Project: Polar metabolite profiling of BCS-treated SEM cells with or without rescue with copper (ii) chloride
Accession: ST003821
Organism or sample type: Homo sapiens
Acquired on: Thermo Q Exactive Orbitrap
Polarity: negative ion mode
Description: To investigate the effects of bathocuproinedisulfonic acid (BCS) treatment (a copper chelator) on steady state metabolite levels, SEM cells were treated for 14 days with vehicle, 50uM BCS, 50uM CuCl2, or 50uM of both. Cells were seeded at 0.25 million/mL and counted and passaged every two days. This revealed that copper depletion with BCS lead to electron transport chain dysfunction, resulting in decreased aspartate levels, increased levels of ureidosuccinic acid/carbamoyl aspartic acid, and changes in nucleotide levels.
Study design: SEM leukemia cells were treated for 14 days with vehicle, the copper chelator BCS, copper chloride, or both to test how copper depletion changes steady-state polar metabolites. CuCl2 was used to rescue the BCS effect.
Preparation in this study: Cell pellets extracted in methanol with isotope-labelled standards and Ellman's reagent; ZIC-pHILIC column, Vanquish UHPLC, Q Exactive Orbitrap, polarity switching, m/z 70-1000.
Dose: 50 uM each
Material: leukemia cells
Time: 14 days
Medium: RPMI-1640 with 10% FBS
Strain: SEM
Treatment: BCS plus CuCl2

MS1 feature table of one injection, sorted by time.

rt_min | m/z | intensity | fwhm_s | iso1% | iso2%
2.30 | 313.057 | 3.0e5 | 13 | - | -
2.30 | 210.023 | 3.0e5 | 9 | - | -
2.30 | 181.087 | 2.7e5 | 10 | - | -
2.30 | 171.066 | 2.7e5 | 63 | - | -
2.30 | 156.983 | 2.4e5 | 6 | - | -
2.30 | 111.045 | 2.1e5 | 9 | - | -
2.30 | 425.082 | 1.8e5 | 4 | - | -
2.30 | 348.066 | 1.6e5 | 4 | - | -
2.30 | 381.092 | 1.6e5 | 4 | - | -
2.30 | 173.082 | 1.6e5 | 77 | - | -
2.30 | 398.230 | 1.6e5 | 4 | - | -
2.30 | 359.208 | 1.5e5 | 7 | - | -
2.30 | 213.077 | 1.4e5 | 21 | - | -
2.30 | 263.013 | 1.4e5 | 4 | - | -
2.30 | 527.973 | 1.3e5 | 4 | - | -
2.30 | 74.991 | 1.2e5 | 9 | - | -
2.30 | 191.035 | 1.2e5 | 6 | - | -
2.32 | 529.997 | 5.5e5 | 4 | 25 | -
2.32 | 291.160 | 4.7e5 | 6 | 14 | -
2.32 | 351.218 | 3.3e5 | 6 | - | -
2.32 | 365.198 | 2.9e5 | 28 | 22 | -
2.32 | 270.044 | 2.4e5 | 4 | - | -
2.32 | 553.030 | 2.1e5 | 4 | - | -
2.32 | 541.171 | 1.5e5 | 4 | - | -
2.32 | 581.925 | 1.3e5 | 6 | - | -
2.32 | 399.048 | 1.2e5 | 4 | - | -
2.33 | 312.996 | 1.7e6 | 13 | 9 | 7
2.33 | 197.013 | 1.5e6 | 6 | - | -
2.33 | 136.060 | 1.0e6 | 6 | - | -
2.33 | 165.067 | 9.6e5 | 7 | - | -
2.33 | 319.119 | 8.9e5 | 5 | 11 | -
2.33 | 157.087 | 8.9e5 | 10 | - | -
2.33 | 152.035 | 8.5e5 | 7 | - | -
2.33 | 237.052 | 8.3e5 | 4 | - | -
2.33 | 121.041 | 7.9e5 | 6 | - | -
2.33 | 239.056 | 7.8e5 | 5 | 13 | -
2.33 | 183.103 | 7.5e5 | 7 | - | -
2.33 | 334.051 | 7.0e5 | 3 | - | -
2.33 | 443.038 | 6.5e5 | 3 | 21 | 11
2.33 | 149.036 | 5.8e5 | 4 | - | -
2.33 | 202.109 | 5.7e5 | 4 | - | -
2.33 | 169.087 | 5.6e5 | 7 | - | -
2.33 | 151.051 | 5.6e5 | 4 | - | -
2.33 | 324.055 | 5.3e5 | 6 | - | -
2.33 | 185.082 | 4.9e5 | 18 | - | -
2.33 | 168.013 | 4.8e5 | 19 | - | -
2.33 | 271.097 | 4.7e5 | 5 | 14 | -
2.33 | 421.018 | 4.0e5 | 4 | 27 | -
2.33 | 187.098 | 3.9e5 | 24 | - | -
2.33 | 336.996 | 3.0e5 | 6 | - | -
2.33 | 382.005 | 3.0e5 | 3 | - | -
2.33 | 167.017 | 3.0e5 | 9 | - | -
2.33 | 211.098 | 2.9e5 | 15 | - | -
2.33 | 219.023 | 2.7e5 | 4 | - | -
2.33 | 526.165 | 2.7e5 | 3 | - | -
2.33 | 232.024 | 2.6e5 | 6 | - | -
2.33 | 125.097 | 2.5e5 | 7 | - | -
2.33 | 149.061 | 2.4e5 | 6 | - | -
2.33 | 325.057 | 2.3e5 | 7 | - | -
2.33 | 135.045 | 2.3e5 | 13 | - | -
2.33 | 199.098 | 2.2e5 | 30 | - | -
2.33 | 373.992 | 2.2e5 | 3 | - | -
2.33 | 243.124 | 2.1e5 | 4 | - | -
2.33 | 236.093 | 2.0e5 | 3 | - | -
2.33 | 545.974 | 1.9e5 | 4 | - | -
2.33 | 113.061 | 1.9e5 | 34 | - | -
2.33 | 251.015 | 1.8e5 | 4 | - | -
2.33 | 209.990 | 1.8e5 | 9 | - | -
2.33 | 471.992 | 1.7e5 | 4 | - | -
2.33 | 475.111 | 1.7e5 | 3 | - | -
2.33 | 242.500 | 1.7e5 | 4 | - | -
2.33 | 181.051 | 1.6e5 | 6 | - | -
2.33 | 434.997 | 1.6e5 | 4 | - | -
2.33 | 417.213 | 1.6e5 | 3 | - | -
2.33 | 267.028 | 1.5e5 | 4 | - | -
2.33 | 351.003 | 1.5e5 | 3 | - | -
2.33 | 352.222 | 1.5e5 | 6 | - | -
2.33 | 428.002 | 1.5e5 | 3 | - | -
2.33 | 345.229 | 1.5e5 | 6 | - | -
2.33 | 257.981 | 1.3e5 | 13 | - | -
2.33 | 661.057 | 1.3e5 | 4 | - | -
2.33 | 383.208 | 1.3e5 | 7 | - | -
2.33 | 327.073 | 1.2e5 | 9 | - | -
2.33 | 139.076 | 1.2e5 | 13 | - | -
2.33 | 325.202 | 1.2e5 | 6 | - | -
2.33 | 315.182 | 1.2e5 | 6 | - | -
2.33 | 652.837 | 1.2e5 | 6 | 46 | -
2.33 | 267.051 | 1.2e5 | 6 | - | -
2.33 | 123.009 | 1.1e5 | 7 | - | -
2.33 | 381.192 | 1.1e5 | 7 | - | -
2.35 | 490.881 | 1.2e6 | 6 | 12 | 19
2.35 | 261.134 | 5.6e5 | 4 | - | -
2.35 | 438.973 | 1.6e5 | 3 | - | -
2.35 | 303.497 | 1.5e5 | 3 | - | -
2.35 | 258.526 | 1.4e5 | 4 | - | -
2.35 | 577.124 | 1.4e6 | 6 | 31 | 11
2.35 | 536.095 | 1.4e6 | 5 | 36 | 10
2.35 | 367.031 | 6.3e5 | 15 | 22 | -
2.35 | 125.061 | 5.6e5 | 13 | - | -
2.35 | 325.166 | 4.1e5 | 4 | 14 | -
2.35 | 549.948 | 3.9e5 | 4 | 27 | -
2.35 | 143.071 | 3.9e5 | 91 | - | -
2.35 | 254.698 | 2.8e5 | 3 | - | -
2.35 | 429.022 | 2.5e5 | 5 | 16 | -
2.35 | 438.108 | 2.3e5 | 4 | 23 | -
2.35 | 435.033 | 2.2e5 | 6 | 18 | -
2.35 | 366.351 | 2.1e5 | 3 | 91 | -
2.35 | 306.968 | 2.0e5 | 3 | - | -
2.35 | 531.975 | 2.0e5 | 6 | 23 | -
2.35 | 452.970 | 1.6e5 | 5 | - | -
2.35 | 146.025 | 1.6e5 | 33 | - | -
2.35 | 225.077 | 1.5e5 | 22 | - | -
2.35 | 251.519 | 1.5e5 | 4 | - | -
2.35 | 466.987 | 1.3e5 | 7 | - | -
2.35 | 227.093 | 1.3e5 | 12 | - | -
2.35 | 168.030 | 1.2e5 | 19 | - | -
2.35 | 531.086 | 1.1e5 | 4 | - | -
2.35 | 288.975 | 1.0e5 | 4 | - | -
2.37 | 519.570 | 1.7e5 | 6 | - | -
2.37 | 419.063 | 1.4e5 | 7 | - | -
2.38 | 307.046 | 9.4e5 | 16 | 18 | -
2.38 | 541.051 | 7.4e5 | 7 | 26 | 10
2.38 | 750.551 | 1.6e5 | 24 | - | -
2.38 | 184.992 | 1.5e5 | 19 | - | -
2.38 | 201.077 | 1.2e5 | 22 | - | -
2.38 | 241.120 | 1.1e5 | 8 | - | -
2.38 | 351.979 | 1.0e5 | 6 | - | -
2.42 | 217.977 | 5.7e5 | 12 | - | -
2.42 | 160.897 | 1.4e5 | 13 | - | -
2.45 | 93.034 | 7.0e5 | 18 | - | -
2.45 | 172.991 | 5.8e5 | 10 | - | -
2.45 | 194.906 | 2.7e5 | 30 | - | -
2.45 | 162.894 | 1.3e5 | 10 | - | -
2.47 | 118.904 | 7.1e5 | 13 | - | -
2.47 | 116.907 | 6.5e5 | 13 | - | -
2.47 | 120.901 | 2.2e5 | 15 | - | -
2.47 | 161.001 | 1.1e5 | 13 | - | -
2.50 | 151.040 | 1.8e6 | 15 | 9 | -
2.50 | 195.066 | 5.0e5 | 13 | 13 | -
2.50 | 136.017 | 4.3e5 | 13 | - | -
2.50 | 417.047 | 3.3e5 | 19 | 22 | -
2.50 | 269.067 | 1.3e5 | 20 | - | -
2.52 | 381.981 | 6.7e5 | 15 | 14 | -
2.52 | 145.051 | 2.0e5 | 79 | - | -
2.52 | 161.025 | 1.3e5 | 13 | - | -
2.52 | 171.012 | 1.1e5 | 13 | - | -
2.57 | 239.020 | 9.6e5 | 12 | - | -
2.57 | 149.001 | 3.1e5 | 12 | - | -
2.57 | 169.014 | 2.3e5 | 25 | - | -
2.57 | 321.025 | 1.1e5 | 16 | - | -
2.60 | 237.041 | 3.4e5 | 15 | - | -
2.60 | 151.999 | 1.9e5 | 13 | - | -
2.62 | 180.005 | 2.6e5 | 13 | - | -
2.62 | 131.071 | 1.7e5 | 42 | - | -
2.65 | 128.035 | 3.6e5 | 102 | - | -
2.65 | 165.056 | 3.4e5 | 15 | - | -
2.65 | 123.045 | 2.3e5 | 27 | - | -
2.65 | 74.991 | 1.7e5 | 51 | - | -
2.65 | 181.051 | 1.6e5 | 16 | - | -
2.65 | 240.023 | 1.2e5 | 9 | - | -
2.65 | 153.019 | 1.1e5 | 25 | - | -
2.67 | 299.041 | 3.4e5 | 13 | 15 | -
2.67 | 92.022 | 1.3e5 | 46 | - | -
2.70 | 154.999 | 1.6e6 | 12 | 9 | -
2.70 | 241.036 | 7.7e5 | 19 | 14 | -
2.70 | 225.041 | 6.0e5 | 26 | 11 | -
2.70 | 115.040 | 5.7e5 | 56 | - | -
2.70 | 217.035 | 3.0e5 | 18 | - | -
2.70 | 244.985 | 2.3e5 | 46 | - | -
2.70 | 398.970 | 2.1e5 | 19 | - | -
2.70 | 139.007 | 1.9e5 | 18 | - | -
2.70 | 221.946 | 1.8e5 | 9 | - | -
2.72 | 306.034 | 3.2e5 | 16 | - | -
2.72 | 83.014 | 1.3e6 | 10 | - | -
2.72 | 85.029 | 2.0e5 | 36 | - | -
2.72 | 126.905 | 2.0e5 | 19 | - | -
2.72 | 284.024 | 1.9e5 | 16 | - | -
2.72 | 127.015 | 1.4e5 | 13 | - | -
2.75 | 261.040 | 3.1e5 | 13 | 16 | -
2.75 | 109.029 | 2.8e5 | 12 | - | -
2.75 | 233.991 | 2.1e5 | 10 | - | -
2.75 | 262.940 | 1.9e5 | 15 | - | -
2.77 | 126.012 | 2.0e6 | 15 | - | -
2.77 | 192.067 | 7.4e5 | 42 | 15 | -
2.77 | 128.009 | 6.7e5 | 13 | - | -
2.77 | 194.046 | 2.7e5 | 19 | - | -
2.80 | 101.061 | 7.8e5 | 88 | - | -
2.80 | 233.972 | 1.9e5 | 7 | - | -
2.80 | 389.986 | 1.8e5 | 18 | - | -
2.80 | 98.025 | 1.8e5 | 36 | - | -
2.80 | 234.983 | 1.6e5 | 10 | - | -
2.80 | 150.990 | 1.4e5 | 43 | - | -
2.80 | 148.041 | 1.1e5 | 13 | - | -
2.80 | 139.023 | 1.1e5 | 12 | - | -
2.80 | 168.050 | 1.1e5 | 6 | - | -
2.80 | 579.122 | 1.1e5 | 30 | - | -
2.80 | 345.997 | 1.0e5 | 13 | - | -
2.82 | 490.881 | 1.1e6 | 31 | 20 | 26
2.82 | 536.095 | 6.2e5 | 29 | 30 | -
2.82 | 335.041 | 3.0e5 | 18 | - | -
